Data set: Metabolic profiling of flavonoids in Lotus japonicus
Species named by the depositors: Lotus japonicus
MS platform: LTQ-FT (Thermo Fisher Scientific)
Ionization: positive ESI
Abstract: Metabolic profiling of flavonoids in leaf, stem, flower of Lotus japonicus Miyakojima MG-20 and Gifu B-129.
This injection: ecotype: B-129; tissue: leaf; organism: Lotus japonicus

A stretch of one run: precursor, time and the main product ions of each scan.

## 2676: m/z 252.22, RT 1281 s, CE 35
n	M/Z	Relative intensity
1	207.12	999
2	208.10	102

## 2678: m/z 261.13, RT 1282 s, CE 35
n	M/Z	Relative intensity
1	98.05	999
2	99.21	108
3	140.18	104
4	145.24	32
5	146.25	33
6	242.16	275
7	243.21	125
8	261.12	594

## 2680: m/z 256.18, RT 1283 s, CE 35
n	M/Z	Relative intensity
1	239.13	999

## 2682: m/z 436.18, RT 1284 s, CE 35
n	M/Z	Relative intensity
1	322.14	46
2	417.93	999

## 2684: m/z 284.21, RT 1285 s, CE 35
n	M/Z	Relative intensity
1	239.13	999
2	240.18	80

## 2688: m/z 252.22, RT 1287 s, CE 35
n	M/Z	Relative intensity
1	173.16	30
2	175.14	78
3	207.09	999
4	208.22	99
5	211.11	47

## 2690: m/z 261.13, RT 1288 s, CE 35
n	M/Z	Relative intensity
1	98.02	919
2	98.97	34
3	122.14	48
4	140.18	64
5	217.09	51
6	242.11	203
7	243.14	278
8	244.12	28
9	261.27	999

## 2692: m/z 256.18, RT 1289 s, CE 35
n	M/Z	Relative intensity
1	239.16	999
2	240.26	31

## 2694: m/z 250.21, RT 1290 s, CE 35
n	M/Z	Relative intensity
1	88.13	30
2	100.94	77
3	114.99	319
4	117.06	117
5	173.05	999
6	174.07	96
7	174.99	83
8	230.97	45

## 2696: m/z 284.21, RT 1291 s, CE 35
n	M/Z	Relative intensity
1	239.11	999
2	240.15	95

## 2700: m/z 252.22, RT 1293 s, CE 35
n	M/Z	Relative intensity
1	174.29	33
2	175.16	61
3	207.08	999
4	208.10	106

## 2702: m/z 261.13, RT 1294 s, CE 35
n	M/Z	Relative intensity
1	98.03	607
2	99.00	22
3	140.06	24
4	204.23	26
5	220.04	25
6	242.19	199
7	243.19	103
8	245.19	21
9	253.00	24
10	261.18	999

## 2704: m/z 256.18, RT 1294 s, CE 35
n	M/Z	Relative intensity
1	239.13	999
2	240.18	32

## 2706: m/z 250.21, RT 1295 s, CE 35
n	M/Z	Relative intensity
1	101.01	60
2	114.98	325
3	117.03	124
4	172.97	999
5	174.05	117
6	174.96	70
7	230.97	48

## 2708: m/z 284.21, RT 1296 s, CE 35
n	M/Z	Relative intensity
1	239.15	999
2	240.26	80

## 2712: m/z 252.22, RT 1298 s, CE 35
n	M/Z	Relative intensity
1	175.08	56
2	207.06	999
3	208.06	109

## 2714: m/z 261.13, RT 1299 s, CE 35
n	M/Z	Relative intensity
1	98.06	619
2	99.25	45
3	122.17	30
4	140.30	74
5	218.88	48
6	220.18	44
7	242.18	239
8	243.14	36
9	251.99	42
10	261.14	999

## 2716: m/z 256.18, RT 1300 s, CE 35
n	M/Z	Relative intensity
1	239.10	999
2	240.21	37

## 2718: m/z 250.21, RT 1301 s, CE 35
n	M/Z	Relative intensity
1	101.02	52
2	115.05	324
3	117.05	121
4	172.98	999
5	174.09	108
6	174.96	68
7	230.83	58

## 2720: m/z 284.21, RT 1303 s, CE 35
n	M/Z	Relative intensity
1	239.11	999
2	240.15	91

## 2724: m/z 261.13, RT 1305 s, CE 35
n	M/Z	Relative intensity
1	98.04	605
2	98.91	25
3	101.01	24
4	140.18	65
5	201.21	36
6	220.96	51
7	225.26	79
8	242.02	219
9	243.21	44
10	261.09	999

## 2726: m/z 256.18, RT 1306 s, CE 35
n	M/Z	Relative intensity
1	239.14	999

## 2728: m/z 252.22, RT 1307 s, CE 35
n	M/Z	Relative intensity
1	175.05	61
2	207.03	999
3	208.08	55
4	211.07	35

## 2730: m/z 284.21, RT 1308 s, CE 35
n	M/Z	Relative intensity
1	239.13	999
2	240.10	90

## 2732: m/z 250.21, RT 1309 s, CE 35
n	M/Z	Relative intensity
1	101.06	69
2	114.96	391
3	117.01	122
4	172.97	999
5	174.04	104
6	175.09	79
7	230.93	56

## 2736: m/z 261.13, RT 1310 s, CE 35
n	M/Z	Relative intensity
1	98.08	999
2	99.13	54
3	140.05	86
4	204.08	50
5	216.29	38
6	225.10	242
7	242.23	202
8	243.24	48
9	253.63	35
10	261.12	806

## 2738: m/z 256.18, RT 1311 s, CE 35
n	M/Z	Relative intensity
1	198.26	44
2	219.16	138
3	239.11	999

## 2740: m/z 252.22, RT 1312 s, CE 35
n	M/Z	Relative intensity
1	173.14	34
2	175.05	47
3	207.10	999
4	208.12	96

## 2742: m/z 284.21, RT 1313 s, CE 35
n	M/Z	Relative intensity
1	239.15	999
2	240.17	78

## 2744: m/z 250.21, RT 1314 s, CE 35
n	M/Z	Relative intensity
1	101.15	51
2	114.98	308
3	117.08	102
4	172.96	999
5	173.99	129
6	174.93	62
7	231.00	55

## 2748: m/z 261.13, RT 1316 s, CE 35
n	M/Z	Relative intensity
1	98.03	999
2	99.12	51
3	122.02	44
4	144.06	49
5	219.01	52
6	225.19	211
7	240.08	39
8	242.08	223
9	251.73	41
10	261.22	664

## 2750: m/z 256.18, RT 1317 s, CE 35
n	M/Z	Relative intensity
1	219.21	69
2	239.08	999
3	240.07	31

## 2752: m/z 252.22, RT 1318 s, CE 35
n	M/Z	Relative intensity
1	175.20	59
2	207.10	999
3	208.12	104
4	242.84	130

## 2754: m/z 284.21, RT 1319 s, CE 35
n	M/Z	Relative intensity
1	239.13	999
2	240.27	86

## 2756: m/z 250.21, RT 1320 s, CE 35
n	M/Z	Relative intensity
1	101.06	56
2	114.94	317
3	117.06	130
4	173.02	999
5	174.17	106
6	175.05	72

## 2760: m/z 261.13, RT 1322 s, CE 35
n	M/Z	Relative intensity
1	98.07	999
2	99.05	108
3	122.09	61
4	140.15	83
5	204.09	66
6	219.01	117
7	225.24	52
8	242.17	236
9	243.24	95
10	261.18	717

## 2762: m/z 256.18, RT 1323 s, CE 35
n	M/Z	Relative intensity
1	239.15	999
2	240.26	31

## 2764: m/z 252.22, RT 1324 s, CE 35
n	M/Z	Relative intensity
1	175.07	44
2	195.20	40
3	207.13	999
4	208.13	82
5	242.63	33

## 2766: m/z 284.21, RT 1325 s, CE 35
n	M/Z	Relative intensity
1	239.09	999
2	240.08	92

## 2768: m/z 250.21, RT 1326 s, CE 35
n	M/Z	Relative intensity
1	100.91	50
2	114.98	308
3	117.09	108
4	173.05	999
5	174.06	80
6	174.98	74
7	231.01	37

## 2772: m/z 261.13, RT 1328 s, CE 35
n	M/Z	Relative intensity
1	98.02	999
2	98.89	55
3	140.03	98
4	186.28	53
5	219.10	96
6	240.93	48
7	242.11	437
8	243.01	118
9	244.82	62
10	261.12	807

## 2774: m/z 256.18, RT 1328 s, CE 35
n	M/Z	Relative intensity
1	239.10	999

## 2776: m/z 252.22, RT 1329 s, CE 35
n	M/Z	Relative intensity
1	175.00	38
2	207.03	999
3	208.18	99
4	211.07	46
5	231.31	79

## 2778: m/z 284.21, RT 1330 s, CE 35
n	M/Z	Relative intensity
1	239.09	999
2	240.08	74

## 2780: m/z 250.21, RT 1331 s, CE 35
n	M/Z	Relative intensity
1	101.00	52
2	115.00	277
3	117.10	103
4	173.00	999
5	174.00	85
6	174.92	62
7	230.89	45

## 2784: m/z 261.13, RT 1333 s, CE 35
n	M/Z	Relative intensity
1	98.05	999
2	98.99	69
3	140.16	48
4	214.10	45
5	219.11	57
6	230.09	44
7	239.38	62
8	242.13	323
9	243.22	111
10	261.17	740

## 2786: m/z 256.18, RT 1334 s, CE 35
n	M/Z	Relative intensity
1	239.14	999

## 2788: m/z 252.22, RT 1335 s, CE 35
n	M/Z	Relative intensity
1	195.10	31
2	207.10	999
3	208.16	100
4	211.08	37
5	231.56	65

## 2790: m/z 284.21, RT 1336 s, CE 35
n	M/Z	Relative intensity
1	239.09	999
2	240.11	92

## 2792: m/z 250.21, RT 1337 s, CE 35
n	M/Z	Relative intensity
1	101.01	70
2	114.96	294
3	116.25	32
4	117.18	109
5	173.01	999
6	174.05	115
7	175.02	76
8	230.95	47

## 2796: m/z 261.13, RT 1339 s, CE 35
n	M/Z	Relative intensity
1	97.98	999
2	99.05	43
3	140.10	86
4	219.16	40
5	230.15	67
6	231.16	40
7	240.08	54
8	242.10	324
9	243.20	76
10	261.21	435

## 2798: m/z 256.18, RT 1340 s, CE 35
n	M/Z	Relative intensity
1	239.06	999
2	240.11	32

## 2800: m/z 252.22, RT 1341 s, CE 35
n	M/Z	Relative intensity
1	175.22	36
2	207.03	999
3	208.20	101
4	210.97	32

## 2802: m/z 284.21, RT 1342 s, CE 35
n	M/Z	Relative intensity
1	239.08	999
2	240.24	72

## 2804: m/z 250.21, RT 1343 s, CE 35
n	M/Z	Relative intensity
1	101.01	72
2	114.99	348
3	116.20	38
4	117.03	121
5	173.04	999
6	174.13	111
7	175.05	77
8	231.09	54

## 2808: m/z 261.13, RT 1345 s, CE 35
n	M/Z	Relative intensity
1	98.01	999
2	99.13	74
3	140.12	145
4	219.04	39
5	219.92	37
6	238.98	55
7	242.18	387
8	243.17	139
9	244.15	49
10	261.08	485

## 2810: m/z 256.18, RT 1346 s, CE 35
n	M/Z	Relative intensity
1	239.13	999

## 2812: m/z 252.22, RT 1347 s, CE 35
n	M/Z	Relative intensity
1	173.08	30
2	175.10	57
3	207.09	999
4	208.18	83

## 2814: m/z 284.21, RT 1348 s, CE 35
n	M/Z	Relative intensity
1	239.13	999
2	240.08	87

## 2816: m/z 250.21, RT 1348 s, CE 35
n	M/Z	Relative intensity
1	100.98	54
2	114.99	328
3	117.11	115
4	172.99	999
5	173.96	107
6	174.93	102
7	230.95	61
